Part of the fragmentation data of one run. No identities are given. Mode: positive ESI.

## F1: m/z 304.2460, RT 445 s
85.107 (8), 88.074 (6), 93.994 (13), 105.033 (6), 121.028 (6), 133.004 (6), 149.024 (64), 153.999 (13), 160.991 (6), 167.995 (35), 204.979 (100), 204.991 (29), 205.988 (8), 207.066 (39), 208.070 (6), 256.265 (66), 257.270 (11), 281.015 (8)

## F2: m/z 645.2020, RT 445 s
149.022 (31), 149.030 (25), 157.051 (65), 193.057 (20), 207.065 (91), 251.092 (63), 265.110 (84), 291.084 (26), 355.075 (25), 355.090 (56), 413.123 (100), 439.098 (40), 453.157 (35), 471.167 (60), 497.141 (25), 497.158 (19), 541.169 (26), 541.189 (19)

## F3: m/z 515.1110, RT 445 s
125.104 (6), 149.024 (23), 149.033 (10), 189.014 (8), 207.066 (50), 208.076 (6), 294.107 (6), 297.042 (7), 309.074 (46), 317.671 (8), 327.127 (12), 367.116 (100), 368.114 (15), 368.971 (6), 485.053 (6), 497.267 (7), 505.791 (6), 507.276 (8)

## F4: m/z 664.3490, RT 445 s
119.090 (47), 149.019 (43), 191.972 (53), 207.068 (89), 208.067 (40), 265.109 (44), 266.104 (46), 266.113 (56), 423.231 (52), 472.172 (100), 473.172 (45), 509.319 (46), 581.315 (45), 588.320 (76), 597.307 (48), 605.271 (46), 621.221 (64), 622.358 (93)

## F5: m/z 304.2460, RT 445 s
93.992 (5), 149.023 (42), 150.029 (5), 153.998 (10), 160.987 (7), 160.996 (13), 161.105 (4), 167.997 (28), 168.004 (8), 204.980 (100), 204.989 (50), 205.983 (4), 207.064 (12), 207.075 (5), 208.082 (4), 256.265 (24), 263.140 (4), 274.126 (4)

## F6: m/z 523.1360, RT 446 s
100.114 (20), 149.029 (23), 197.045 (20), 207.063 (30), 207.076 (39), 229.050 (18), 237.071 (31), 247.061 (22), 255.079 (26), 255.089 (44), 309.071 (72), 309.083 (100), 327.133 (29), 349.102 (32), 375.144 (39), 403.105 (27), 442.166 (28), 482.184 (25)

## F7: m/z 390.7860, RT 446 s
98.097 (41), 100.113 (31), 114.089 (59), 125.104 (29), 177.064 (52), 184.165 (46), 224.234 (33), 248.216 (100), 266.211 (40), 292.165 (33), 292.176 (32), 299.267 (50), 308.226 (65), 317.176 (30), 331.192 (37), 364.157 (45), 372.320 (38), 378.316 (37)

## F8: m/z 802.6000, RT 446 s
149.023 (2), 223.144 (2), 251.162 (3), 265.112 (2), 294.269 (3), 355.077 (2), 474.159 (2), 498.184 (2), 504.323 (3), 513.529 (2), 515.308 (2), 521.187 (2), 566.298 (2), 641.387 (2), 773.897 (2), 784.991 (2), 796.394 (5), 802.606 (100)

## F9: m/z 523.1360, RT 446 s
149.024 (52), 207.065 (67), 214.073 (19), 229.044 (17), 229.065 (17), 247.063 (17), 255.081 (68), 309.075 (100), 327.128 (25), 349.102 (35), 375.142 (43), 395.262 (20), 403.097 (36), 403.118 (18), 427.015 (17), 455.359 (18), 480.298 (27), 506.215 (18)

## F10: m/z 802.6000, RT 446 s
400.276 (3), 404.224 (3), 413.176 (4), 511.147 (3), 519.284 (3), 580.257 (3), 596.711 (2), 612.343 (2), 626.337 (3), 626.762 (4), 631.313 (9), 648.036 (2), 682.272 (3), 687.702 (3), 692.399 (4), 756.313 (3), 770.682 (4), 802.603 (100)

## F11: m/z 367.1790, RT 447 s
77.044 (19), 98.099 (29), 105.035 (44), 114.094 (19), 149.027 (42), 150.030 (38), 151.076 (40), 161.077 (25), 183.044 (23), 195.124 (19), 230.140 (52), 258.115 (25), 267.255 (23), 286.118 (31), 327.147 (46), 327.201 (100), 339.163 (26), 367.178 (51)

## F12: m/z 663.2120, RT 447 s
149.025 (10), 157.053 (16), 166.100 (12), 189.056 (9), 207.061 (14), 207.071 (31), 215.094 (11), 265.106 (100), 265.118 (33), 266.112 (21), 355.083 (24), 413.123 (30), 439.163 (12), 471.165 (76), 472.158 (11), 472.178 (12), 627.205 (10), 645.228 (10)

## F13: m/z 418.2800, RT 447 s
134.109 (5), 162.089 (16), 210.112 (5), 230.160 (5), 243.184 (5), 244.206 (6), 254.208 (9), 261.197 (100), 262.202 (11), 262.211 (8), 275.265 (6), 279.197 (6), 287.131 (5), 299.092 (5), 307.087 (6), 320.262 (9), 343.174 (5), 356.235 (5)

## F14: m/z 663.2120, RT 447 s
129.053 (25), 149.018 (20), 207.060 (42), 207.074 (29), 247.099 (24), 265.099 (49), 265.109 (100), 265.121 (31), 266.117 (63), 335.120 (18), 355.082 (25), 413.121 (71), 471.159 (83), 471.179 (53), 472.170 (21), 627.201 (46), 646.224 (15), 663.220 (43)

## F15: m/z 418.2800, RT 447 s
97.068 (11), 155.086 (10), 162.093 (19), 195.141 (11), 210.111 (10), 258.162 (18), 260.162 (14), 261.191 (100), 261.201 (87), 279.207 (23), 293.081 (10), 303.000 (11), 320.230 (12), 358.157 (20), 359.189 (21), 373.222 (12), 400.331 (13), 401.232 (13)

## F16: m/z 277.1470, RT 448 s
93.071 (35), 130.067 (23), 136.091 (25), 137.094 (17), 149.018 (17), 173.131 (21), 177.022 (19), 199.036 (20), 201.047 (100), 204.088 (61), 208.110 (18), 209.052 (19), 220.099 (22), 231.176 (17), 232.115 (21), 235.114 (18), 260.113 (23), 263.158 (20)

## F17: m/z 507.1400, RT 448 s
149.022 (9), 149.034 (16), 207.058 (17), 207.067 (37), 208.068 (18), 247.064 (33), 261.113 (10), 265.109 (100), 266.113 (21), 305.097 (25), 305.109 (24), 309.174 (8), 355.082 (11), 367.092 (10), 414.121 (9), 469.085 (8), 472.167 (10), 495.383 (7)

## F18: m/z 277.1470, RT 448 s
79.056 (27), 105.071 (25), 107.089 (42), 129.078 (27), 133.105 (36), 137.097 (39), 143.084 (28), 145.068 (25), 149.023 (36), 149.911 (28), 158.107 (25), 161.104 (41), 169.020 (25), 195.103 (46), 201.046 (100), 217.089 (26), 231.112 (29), 232.124 (47)

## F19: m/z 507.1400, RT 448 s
149.018 (25), 149.027 (32), 189.056 (19), 190.059 (11), 207.066 (71), 208.069 (14), 247.058 (34), 265.108 (100), 266.104 (14), 266.114 (15), 305.099 (93), 306.113 (9), 356.080 (14), 413.130 (9), 414.118 (8), 414.135 (16), 449.134 (10), 465.802 (9)

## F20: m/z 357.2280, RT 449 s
109.106 (44), 155.952 (28), 166.124 (28), 172.073 (46), 172.080 (55), 185.057 (32), 201.005 (36), 207.103 (45), 226.058 (30), 229.058 (39), 242.147 (33), 248.153 (44), 254.172 (30), 256.108 (35), 275.155 (40), 282.149 (100), 317.184 (48), 357.230 (31)

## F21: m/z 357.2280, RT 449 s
91.052 (21), 91.058 (27), 112.118 (39), 137.134 (18), 158.062 (33), 160.073 (22), 172.074 (100), 190.126 (22), 216.182 (21), 227.077 (19), 234.226 (25), 235.155 (24), 242.154 (18), 279.010 (22), 282.146 (92), 285.155 (24), 298.213 (22), 357.227 (27)

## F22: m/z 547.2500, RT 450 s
112.115 (21), 143.058 (29), 149.100 (25), 207.065 (67), 219.176 (27), 265.107 (100), 265.137 (23), 285.157 (19), 314.159 (27), 389.242 (33), 397.206 (19), 414.132 (24), 431.178 (19), 486.320 (22), 491.204 (27), 503.241 (27), 529.199 (39), 529.285 (25)

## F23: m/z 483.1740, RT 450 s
157.052 (63), 157.078 (33), 238.144 (100), 247.057 (38), 254.214 (34), 259.220 (45), 260.225 (34), 262.084 (30), 305.102 (67), 306.105 (26), 319.217 (36), 349.247 (28), 363.146 (27), 367.116 (44), 368.682 (35), 426.153 (27), 442.257 (40), 456.244 (33)

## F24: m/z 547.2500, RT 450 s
167.128 (58), 189.058 (46), 197.107 (49), 207.065 (100), 208.068 (40), 246.081 (42), 265.105 (99), 265.115 (99), 295.127 (43), 323.132 (39), 355.078 (39), 365.186 (37), 414.116 (47), 425.778 (92), 435.237 (51), 459.714 (38), 507.171 (42), 529.218 (82)

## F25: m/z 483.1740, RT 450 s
157.059 (27), 180.141 (36), 196.083 (25), 215.093 (22), 238.145 (100), 247.057 (38), 257.130 (22), 259.125 (26), 262.196 (51), 277.144 (30), 305.085 (23), 305.098 (40), 367.263 (23), 368.237 (24), 369.245 (25), 373.161 (29), 401.177 (24), 409.297 (31)

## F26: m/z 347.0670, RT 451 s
95.047 (6), 113.975 (3), 138.066 (27), 170.037 (100), 171.042 (4), 185.023 (3), 186.032 (86), 187.034 (4), 212.239 (3), 232.019 (15)

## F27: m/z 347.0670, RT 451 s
95.046 (4), 113.973 (2), 123.044 (3), 138.065 (26), 170.037 (100), 171.041 (4), 185.023 (3), 186.032 (94), 187.036 (5), 232.020 (12), 232.031 (4)

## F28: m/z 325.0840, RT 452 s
77.007 (82), 98.983 (3), 100.117 (3), 105.001 (100), 146.107 (4), 157.096 (3), 180.145 (3), 183.038 (3), 198.107 (5), 208.171 (4), 217.105 (3), 219.096 (3), 227.060 (3), 229.121 (5), 243.179 (5), 265.123 (3), 297.162 (3), 308.143 (4)

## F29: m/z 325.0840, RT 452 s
77.004 (53), 77.008 (26), 91.025 (3), 105.002 (100), 106.000 (5), 126.053 (5), 143.076 (3), 161.104 (4), 197.140 (4), 198.087 (3), 199.018 (4), 226.055 (3), 243.186 (6), 243.197 (3), 244.172 (5), 244.186 (6), 284.158 (5), 285.105 (7)

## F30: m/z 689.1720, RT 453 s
207.075 (31), 219.118 (36), 237.071 (30), 251.104 (41), 276.198 (37), 336.842 (32), 337.207 (32), 375.103 (33), 453.217 (33), 513.158 (37), 528.793 (100), 569.143 (55), 579.280 (62), 591.178 (54), 605.376 (31), 644.494 (36), 664.329 (37), 671.306 (48)

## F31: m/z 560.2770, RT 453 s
112.119 (15), 149.024 (20), 207.064 (31), 247.053 (14), 251.169 (14), 265.111 (20), 289.154 (22), 322.130 (18), 325.263 (17), 389.152 (16), 416.821 (15), 448.272 (22), 461.138 (15), 500.223 (18), 531.285 (36), 543.406 (41), 551.297 (15), 560.278 (100)

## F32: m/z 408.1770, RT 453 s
83.085 (28), 110.027 (35), 120.087 (31), 149.024 (34), 215.104 (38), 225.059 (25), 260.149 (30), 279.179 (28), 307.142 (100), 309.182 (37), 326.041 (40), 327.167 (32), 327.202 (41), 367.172 (83), 367.210 (40), 390.228 (39), 391.244 (38), 392.336 (25)

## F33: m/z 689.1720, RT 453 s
133.085 (66), 157.057 (61), 196.115 (56), 229.053 (52), 243.130 (70), 254.307 (52), 265.104 (100), 267.158 (46), 363.069 (83), 525.719 (61), 526.954 (51), 541.761 (54), 565.244 (96), 565.972 (59), 569.127 (83), 581.308 (68), 591.177 (68), 672.398 (72)

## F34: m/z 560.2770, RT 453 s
89.061 (67), 207.065 (52), 229.041 (36), 241.136 (36), 265.111 (100), 277.051 (50), 300.127 (51), 335.197 (42), 387.167 (48), 389.145 (54), 453.353 (44), 461.136 (47), 461.184 (61), 468.328 (48), 481.304 (42), 520.203 (48), 540.292 (53), 542.265 (36)

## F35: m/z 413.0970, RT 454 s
121.028 (5), 149.024 (83), 150.023 (6), 185.126 (5), 189.056 (63), 190.056 (5), 190.068 (6), 207.060 (8), 207.071 (10), 247.098 (6), 275.147 (6), 291.128 (5), 297.038 (100), 297.048 (31), 298.041 (19), 333.107 (5), 355.086 (26), 356.085 (6)

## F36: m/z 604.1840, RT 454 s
143.042 (2), 157.052 (7), 207.067 (16), 207.080 (4), 208.073 (3), 215.089 (4), 233.101 (2), 247.098 (3), 265.100 (2), 297.038 (3), 355.081 (13), 364.125 (2), 413.122 (100), 414.123 (19), 421.147 (2), 444.089 (2), 497.055 (3), 518.755 (2)

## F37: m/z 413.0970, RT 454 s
95.019 (4), 121.029 (10), 131.091 (4), 149.024 (81), 150.023 (5), 189.055 (39), 207.064 (16), 207.076 (9), 247.101 (5), 265.154 (8), 297.039 (100), 298.042 (11), 333.102 (4), 333.124 (6), 355.077 (15), 355.091 (7), 377.222 (6), 395.196 (5)

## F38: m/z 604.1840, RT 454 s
149.020 (4), 149.030 (2), 157.049 (10), 207.066 (25), 207.080 (4), 215.085 (2), 216.098 (2), 261.125 (2), 265.109 (3), 297.044 (7), 355.077 (10), 355.093 (3), 356.081 (3), 363.106 (3), 413.124 (100), 414.129 (32), 572.270 (3), 604.187 (3)

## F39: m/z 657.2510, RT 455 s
207.065 (37), 265.108 (100), 299.114 (30), 381.152 (75), 385.162 (57), 398.279 (32), 399.157 (33), 423.247 (32), 467.179 (59), 479.172 (53), 485.217 (38), 509.294 (34), 528.182 (34), 553.217 (41), 553.236 (37), 571.234 (38), 572.252 (48), 583.257 (31)

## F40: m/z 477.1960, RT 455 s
148.997 (5), 190.127 (6), 233.116 (6), 249.041 (5), 265.105 (12), 295.056 (6), 311.131 (6), 329.136 (100), 329.160 (7), 330.143 (21), 330.158 (13), 359.121 (7), 377.121 (6), 377.141 (9), 395.159 (21), 413.191 (5), 433.331 (5), 477.200 (10)

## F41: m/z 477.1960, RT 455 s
265.109 (6), 329.137 (100), 330.138 (14), 330.149 (8), 377.147 (3), 395.153 (6)

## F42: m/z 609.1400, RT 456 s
149.025 (5), 157.051 (5), 207.062 (9), 207.072 (5), 229.048 (100), 230.049 (7), 230.062 (4), 247.099 (4), 355.082 (9), 395.079 (5), 413.124 (48), 414.130 (16), 435.106 (44), 436.099 (4), 436.114 (5), 461.140 (4), 471.167 (4), 551.117 (7)

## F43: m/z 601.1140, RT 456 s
149.030 (5), 171.006 (3), 207.063 (8), 229.045 (7), 247.064 (4), 265.108 (23), 305.102 (55), 306.100 (4), 395.074 (14), 395.090 (6), 396.085 (4), 414.139 (4), 435.103 (6), 435.120 (4), 436.109 (4), 453.116 (100), 454.112 (17), 454.131 (7)

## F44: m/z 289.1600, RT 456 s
143.059 (2), 150.060 (7), 163.021 (3), 172.069 (2), 176.060 (100), 177.061 (5), 189.069 (24), 189.080 (5), 190.069 (3), 190.077 (3), 191.084 (3), 203.084 (14), 204.090 (2), 231.113 (5), 245.130 (3)

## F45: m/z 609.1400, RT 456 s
149.022 (5), 157.052 (3), 189.057 (4), 207.067 (18), 229.048 (100), 230.051 (6), 247.054 (3), 247.097 (3), 265.107 (3), 355.083 (12), 413.121 (47), 414.125 (12), 435.107 (41), 436.103 (6), 461.156 (3), 551.128 (9)

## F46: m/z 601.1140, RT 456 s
149.023 (7), 207.062 (5), 229.053 (22), 247.097 (4), 265.107 (15), 305.099 (46), 306.101 (5), 395.073 (23), 395.091 (8), 396.072 (5), 396.160 (6), 413.130 (5), 435.098 (7), 435.116 (11), 435.129 (4), 436.113 (3), 453.118 (100), 454.116 (9)

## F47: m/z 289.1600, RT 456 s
135.027 (3), 135.039 (3), 150.056 (12), 176.058 (100), 177.062 (7), 189.067 (25), 190.072 (5), 190.083 (3), 203.080 (8), 217.095 (2), 231.113 (5), 245.127 (4), 246.131 (2)

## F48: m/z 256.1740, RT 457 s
154.083 (6), 175.083 (7), 184.113 (16), 185.122 (69), 186.122 (8), 198.127 (17), 198.141 (6), 199.137 (100), 200.139 (24), 212.143 (14), 213.157 (13), 226.160 (10), 228.093 (6), 229.092 (8), 238.159 (19), 240.168 (6), 240.180 (8), 241.183 (13)

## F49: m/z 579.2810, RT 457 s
145.058 (20), 149.020 (32), 167.036 (16), 169.051 (17), 207.067 (100), 260.217 (16), 265.105 (47), 323.133 (26), 354.304 (24), 391.189 (14), 395.073 (15), 404.161 (17), 413.127 (16), 423.018 (20), 457.175 (14), 470.393 (14), 477.272 (27), 489.190 (15)

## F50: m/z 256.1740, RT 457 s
98.027 (6), 119.087 (5), 160.063 (8), 172.109 (6), 175.086 (6), 184.108 (10), 185.123 (100), 186.125 (31), 198.125 (5), 199.136 (59), 200.139 (5), 212.147 (10), 238.159 (5), 238.172 (7), 241.180 (15), 242.104 (7), 242.118 (6), 256.172 (7)

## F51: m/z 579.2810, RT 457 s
149.021 (28), 149.029 (20), 207.067 (37), 207.076 (38), 265.110 (100), 275.166 (21), 370.112 (17), 396.078 (22), 401.181 (23), 437.090 (24), 457.276 (28), 518.800 (35), 523.168 (21), 532.405 (19), 533.149 (17), 535.381 (17), 550.777 (22), 551.292 (20)

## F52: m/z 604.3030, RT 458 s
92.063 (32), 145.077 (34), 149.023 (68), 166.132 (34), 207.057 (35), 207.066 (53), 215.092 (65), 230.057 (64), 248.099 (35), 265.105 (88), 265.115 (95), 266.113 (49), 421.148 (100), 435.276 (35), 471.169 (44), 575.319 (60), 581.310 (42), 598.808 (54)

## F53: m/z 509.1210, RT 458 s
99.052 (58), 149.018 (17), 149.031 (19), 159.028 (16), 205.046 (16), 207.067 (33), 207.076 (20), 263.046 (14), 263.088 (43), 265.108 (100), 266.117 (14), 285.056 (14), 366.174 (13), 382.255 (13), 405.269 (15), 422.224 (13), 468.295 (19), 469.155 (19)

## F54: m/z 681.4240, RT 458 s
133.108 (100), 207.067 (68), 265.108 (87), 266.113 (39), 285.105 (37), 359.219 (34), 361.151 (53), 406.189 (52), 413.141 (47), 414.134 (41), 437.150 (48), 471.115 (59), 576.849 (77), 581.202 (51), 608.083 (45), 663.173 (50), 663.444 (39), 673.734 (36)

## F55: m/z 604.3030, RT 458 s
149.021 (23), 149.030 (17), 207.068 (84), 247.105 (15), 265.104 (18), 265.117 (16), 266.106 (18), 363.108 (23), 367.138 (13), 380.173 (15), 413.126 (29), 421.131 (22), 421.147 (100), 422.146 (15), 422.165 (27), 455.555 (13), 565.137 (18), 581.312 (25)

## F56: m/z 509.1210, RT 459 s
67.054 (15), 149.026 (19), 165.093 (13), 167.047 (14), 175.085 (18), 189.056 (19), 203.086 (14), 207.073 (31), 229.052 (16), 265.107 (100), 265.123 (32), 266.110 (13), 305.080 (21), 361.161 (20), 361.181 (19), 391.246 (16), 459.711 (14), 465.271 (14)

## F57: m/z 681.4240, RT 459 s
178.118 (49), 207.065 (50), 252.203 (33), 265.103 (33), 343.183 (43), 382.214 (33), 402.052 (45), 440.117 (38), 496.331 (42), 507.255 (45), 509.356 (34), 522.174 (35), 527.167 (40), 559.109 (100), 578.372 (37), 633.749 (35), 663.316 (35), 663.369 (40)

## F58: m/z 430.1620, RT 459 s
102.058 (16), 149.028 (8), 151.083 (7), 153.098 (6), 185.142 (8), 198.097 (8), 206.118 (16), 206.130 (8), 207.075 (10), 247.060 (100), 259.120 (7), 331.099 (18), 342.166 (7), 356.684 (8), 367.231 (8), 389.174 (7), 403.218 (8), 412.193 (9)

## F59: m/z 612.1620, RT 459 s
93.071 (25), 112.116 (41), 113.122 (27), 129.032 (26), 207.066 (100), 207.073 (39), 265.103 (61), 265.117 (28), 266.108 (32), 298.049 (22), 327.199 (37), 366.130 (25), 454.118 (41), 454.132 (29), 519.153 (45), 575.826 (22), 595.285 (26), 595.371 (25)

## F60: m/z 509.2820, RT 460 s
67.062 (17), 126.069 (15), 134.094 (15), 149.021 (17), 149.027 (24), 207.064 (33), 207.071 (29), 259.103 (17), 263.090 (25), 265.111 (100), 266.118 (29), 278.146 (16), 314.219 (16), 316.244 (16), 378.192 (17), 425.231 (25), 439.183 (16), 491.305 (17)

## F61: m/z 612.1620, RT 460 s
207.070 (37), 265.102 (38), 265.114 (100), 266.107 (23), 266.124 (47), 273.112 (32), 309.106 (27), 321.051 (23), 356.085 (22), 438.156 (21), 454.135 (56), 455.128 (36), 468.225 (25), 479.235 (27), 561.822 (25), 594.254 (25), 595.146 (29), 595.227 (32)

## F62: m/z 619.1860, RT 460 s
149.023 (5), 171.067 (4), 207.065 (17), 247.095 (3), 355.082 (20), 356.084 (2), 356.099 (3), 413.123 (100), 414.129 (14)

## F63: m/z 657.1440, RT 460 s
167.090 (27), 245.022 (43), 246.021 (22), 265.101 (31), 367.135 (21), 451.077 (19), 479.157 (27), 481.767 (21), 494.598 (23), 507.283 (21), 565.166 (27), 577.085 (21), 581.091 (100), 581.123 (19), 598.293 (33), 603.762 (22), 614.268 (22), 631.855 (28)

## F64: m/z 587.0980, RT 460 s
149.026 (42), 149.035 (8), 157.048 (9), 157.060 (9), 171.069 (10), 207.065 (100), 207.078 (17), 208.070 (19), 215.031 (10), 229.046 (29), 247.099 (22), 265.108 (17), 277.061 (9), 277.073 (14), 305.142 (8), 341.070 (7), 413.131 (13), 421.151 (59)

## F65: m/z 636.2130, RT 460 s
149.026 (4), 171.067 (2), 207.065 (14), 355.082 (7), 413.123 (100), 414.127 (24)

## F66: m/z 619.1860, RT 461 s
149.023 (4), 171.063 (2), 189.053 (3), 207.066 (17), 265.114 (2), 297.048 (3), 355.080 (19), 355.094 (6), 356.085 (3), 413.123 (100), 414.128 (18)

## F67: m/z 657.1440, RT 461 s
133.089 (12), 149.025 (12), 185.082 (15), 239.091 (8), 245.016 (10), 305.163 (12), 313.177 (9), 314.172 (8), 427.722 (14), 451.069 (29), 559.135 (8), 581.102 (100), 582.102 (25), 594.819 (8), 597.390 (13), 607.842 (8), 617.206 (7), 617.268 (8)

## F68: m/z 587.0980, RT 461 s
149.025 (24), 157.053 (10), 207.065 (100), 215.039 (9), 215.093 (7), 229.047 (23), 247.104 (15), 265.106 (21), 265.118 (6), 277.077 (11), 305.134 (8), 335.110 (6), 355.075 (6), 355.085 (8), 413.128 (25), 414.121 (8), 421.141 (36), 421.158 (28)

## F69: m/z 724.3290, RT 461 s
69.035 (6), 155.071 (100), 156.075 (7), 173.089 (5), 191.090 (4), 241.109 (41), 242.109 (4), 259.118 (33), 260.122 (5), 277.129 (11), 327.143 (16), 345.156 (44), 346.161 (6), 363.168 (5), 431.180 (5), 431.193 (16), 449.204 (7), 517.229 (6)

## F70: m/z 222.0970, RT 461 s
89.042 (5), 95.980 (6), 106.042 (6), 107.079 (5), 107.090 (9), 108.092 (4), 119.016 (5), 121.106 (5), 149.098 (6), 167.162 (5), 176.062 (14), 177.083 (5), 205.061 (5), 205.073 (7), 206.101 (13), 206.108 (5), 207.104 (100), 208.103 (10)

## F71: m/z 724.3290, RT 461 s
69.034 (10), 155.071 (100), 156.075 (3), 173.081 (11), 241.109 (39), 242.112 (4), 259.117 (35), 259.128 (12), 277.132 (12), 327.145 (14), 345.157 (40), 346.159 (5), 363.167 (7), 431.192 (17), 431.212 (3), 432.193 (3), 449.207 (4), 517.243 (4)

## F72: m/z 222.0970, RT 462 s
105.032 (6), 105.037 (5), 107.084 (5), 107.094 (7), 121.103 (10), 125.017 (6), 129.068 (6), 141.028 (5), 176.063 (11), 177.068 (12), 178.077 (6), 181.066 (6), 191.075 (10), 192.082 (8), 205.067 (14), 206.098 (25), 207.105 (100), 208.107 (10)

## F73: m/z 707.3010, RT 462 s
69.034 (8), 69.038 (4), 155.071 (100), 156.076 (5), 173.081 (17), 241.108 (27), 242.113 (3), 259.117 (29), 260.120 (3), 277.124 (2), 327.142 (7), 345.138 (3), 345.154 (12), 363.167 (3), 363.184 (3), 431.198 (3), 449.208 (3)

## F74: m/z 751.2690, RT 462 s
207.063 (27), 321.089 (17), 389.119 (83), 407.125 (71), 408.136 (21), 475.158 (68), 475.176 (15), 493.168 (100), 494.157 (16), 494.179 (27), 561.186 (34), 562.206 (23), 579.203 (17), 665.231 (29), 665.259 (17), 666.255 (24), 680.620 (17), 745.043 (26)

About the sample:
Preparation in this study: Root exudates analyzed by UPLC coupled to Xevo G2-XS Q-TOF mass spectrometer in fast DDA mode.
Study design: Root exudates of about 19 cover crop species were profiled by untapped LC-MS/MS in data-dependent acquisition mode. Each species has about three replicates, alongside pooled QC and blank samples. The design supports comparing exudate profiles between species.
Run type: pooled QC
Dataset: CoverCrop RootExudates LCMS/MS DDA
MassIVE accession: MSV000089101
